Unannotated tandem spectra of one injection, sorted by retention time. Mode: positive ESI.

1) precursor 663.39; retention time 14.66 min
630.135 4
608.320 11
607.292 100
552.296 6
551.195 35
495.306 3

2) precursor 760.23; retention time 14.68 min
743.085 7
740.646 6
725.516 15
724.455 8
723.453 7
639.798 14
581.334 100
580.546 39
579.337 20
563.415 15
562.618 7
489.407 11
471.376 13
335.139 12
333.297 74
332.305 16
331.172 19
307.329 7
306.283 19
305.146 58
241.216 6
231.170 8

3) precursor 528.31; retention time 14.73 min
514.336 43
513.277 100
512.235 25
511.296 6
510.211 18
499.336 14
498.236 42
473.318 15
472.234 42
372.239 23
371.225 98
357.271 4
356.203 11
355.129 5
343.187 4
341.235 3
332.281 4
331.243 11
329.157 6
316.316 4
315.112 6
198.074 14

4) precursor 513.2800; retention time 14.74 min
499.357 29
498.283 100
497.216 30
483.165 6
482.428 5
456.318 4
357.376 3
356.188 4
355.239 6
343.205 6
341.258 3
329.304 7
315.164 3

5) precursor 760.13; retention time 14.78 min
742.042 7
740.894 13
725.194 15
724.272 7
723.351 17
639.728 17
581.358 100
580.404 34
579.335 38
563.394 18
562.600 7
489.494 9
487.398 8
335.180 10
333.213 70
332.200 12
331.197 27
307.327 8
306.295 17
305.193 79
303.217 7
231.283 8

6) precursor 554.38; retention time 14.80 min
538.254 10
537.259 100
327.141 14

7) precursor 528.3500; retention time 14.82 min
514.270 38
513.328 100
512.330 31
511.293 4
510.271 20
499.352 19
498.269 37
473.296 12
472.231 44
372.251 22
371.192 99
357.169 5
356.216 12
355.253 6
343.242 5
341.204 3
331.245 12
329.235 6
316.222 4
315.201 5
198.029 14

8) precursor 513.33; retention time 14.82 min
499.247 41
498.268 100
497.221 32
483.161 5
482.231 4
456.205 4
355.323 9
343.253 7
329.294 10
316.308 4
315.164 7
184.114 3

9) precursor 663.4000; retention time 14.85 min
608.266 11
607.237 100
552.318 5
551.227 40
495.220 3

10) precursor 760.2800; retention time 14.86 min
743.014 10
740.932 5
725.367 19
724.356 9
640.687 4
639.735 16
637.616 4
581.425 100
580.195 27
563.395 21
495.208 4
489.430 9
471.319 9
335.229 14
333.201 70
332.331 11
331.156 9
307.331 6
306.255 15
305.164 49
241.164 5
231.162 7

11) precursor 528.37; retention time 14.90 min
514.353 40
513.247 100
512.249 33
511.553 9
510.280 22
499.320 17
498.259 31
473.271 14
472.239 37
372.197 20
371.219 93
356.210 11
355.222 5
343.207 3
331.244 12
329.186 6
316.190 3
315.140 3
291.183 3
198.108 11

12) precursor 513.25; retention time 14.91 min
499.359 49
498.271 100
497.144 51
484.375 4
482.541 5
457.266 4
456.129 3
355.237 9
343.210 9
341.298 5
329.207 8
316.320 6
315.066 7

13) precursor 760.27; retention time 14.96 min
743.445 8
742.394 6
725.456 18
706.350 4
639.880 15
581.463 100
580.345 25
579.433 12
563.421 18
562.370 7
489.343 15
488.295 4
471.286 4
335.291 13
333.292 71
332.193 10
331.220 18
307.212 4
306.248 13
305.267 60
241.233 5
229.105 5

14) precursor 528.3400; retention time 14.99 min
514.370 39
513.284 100
512.256 26
511.463 8
510.195 27
499.306 17
498.324 41
473.273 14
472.284 34
372.318 21
371.220 98
357.363 5
356.270 11
355.226 6
343.230 4
342.419 4
332.253 5
331.245 12
329.234 5
327.278 4
315.153 6
198.106 13

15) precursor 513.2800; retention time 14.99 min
499.303 38
498.259 100
497.134 46
483.501 8
482.265 6
457.249 4
356.231 3
355.299 6
343.247 14
329.167 9
316.208 6
299.707 3
182.126 4

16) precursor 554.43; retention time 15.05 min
538.324 11
537.271 100
327.184 16

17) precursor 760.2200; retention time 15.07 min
758.566 5
743.220 7
742.112 12
740.829 6
725.458 13
724.363 9
639.694 20
581.343 100
580.522 37
579.384 9
564.932 5
563.374 17
561.351 4
489.483 13
471.483 4
469.361 5
335.083 11
333.326 64
331.317 14
306.194 11
305.120 52
231.172 6

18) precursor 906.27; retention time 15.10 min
895.218 4
889.542 6
888.600 9
887.585 13
848.397 8
766.858 5
712.305 10
710.406 4
671.254 8
670.351 69
629.229 29
628.178 40
627.165 62
625.854 6
607.520 4
606.642 6
605.586 25
604.601 10
603.420 4
601.433 5
567.427 3
244.204 100

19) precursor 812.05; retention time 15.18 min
635.907 3
618.882 23
617.823 100
576.911 4
575.907 20
559.766 6
516.773 3

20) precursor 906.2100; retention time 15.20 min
888.519 4
887.598 10
886.403 3
875.712 4
874.422 5
712.158 7
711.374 5
670.346 67
669.385 9
629.226 7
628.235 35
627.103 68
607.354 3
606.542 6
605.594 22
604.538 6
603.607 8
601.323 4
567.212 4
244.188 100

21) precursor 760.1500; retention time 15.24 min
743.182 10
741.564 9
740.951 9
725.266 28
724.429 10
640.732 9
639.690 33
581.412 100
580.530 42
579.472 25
563.518 24
562.396 9
489.337 17
471.374 11
461.457 7
335.378 14
333.275 73
332.218 12
331.176 25
307.189 9
306.157 15
305.162 68

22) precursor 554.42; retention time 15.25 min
538.363 12
537.249 100
327.162 12

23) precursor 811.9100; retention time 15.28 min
635.807 5
618.876 24
617.849 100
576.998 3
575.878 23
575.122 3
559.761 7

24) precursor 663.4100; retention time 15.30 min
608.281 13
607.286 100
552.356 5
551.221 37
495.212 4

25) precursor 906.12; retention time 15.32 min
901.214 6
888.125 15
874.271 5
870.560 7
869.280 5
868.586 6
711.020 10
670.298 64
668.951 5
661.219 4
631.601 4
629.253 14
628.198 64
627.132 100
626.301 8
607.522 8
606.560 7
605.610 37
604.526 18
603.419 12
321.230 4
244.262 93

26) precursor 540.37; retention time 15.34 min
524.230 19
523.227 100
327.101 14

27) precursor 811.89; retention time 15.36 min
635.804 4
618.920 23
617.834 100
575.890 22
559.794 6
532.864 3
516.794 4

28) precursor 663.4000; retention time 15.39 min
608.271 12
607.295 100
552.275 5
551.238 38
495.159 4

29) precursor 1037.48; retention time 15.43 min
1018.608 9
1005.608 13
978.585 27
977.553 30
953.549 52
952.524 94
951.661 17
950.640 12
929.608 11
876.486 46
875.538 100
874.744 37
873.514 26
843.070 13
791.572 16
790.448 28
760.229 16
759.350 27
758.278 11
727.282 17
299.158 9
298.179 25

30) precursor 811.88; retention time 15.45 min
635.942 4
618.910 22
617.856 100
576.968 4
575.871 20
559.750 7
532.896 3
516.806 4

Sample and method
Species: Ostreococcus marinus
MS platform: LTQ XL
Study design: Total lipid extracts of five marine eukaryotic phytoplankton cultures were profiled by intact polar lipid mass spectrometry in positive mode. The design compares lipid profiles across different phytoplankton species, with one Pelagomonas culture grown without iron.
Preparation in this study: Total lipid extracts of phytoplankton cultures analysed by LC-MS on an LTQ XL in positive ion mode.
This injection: method: LTQ XL, positive mode; extract: total lipid extract
Title: Eukaryotic marine phytoplankton cultures total lipid extracts positive mode
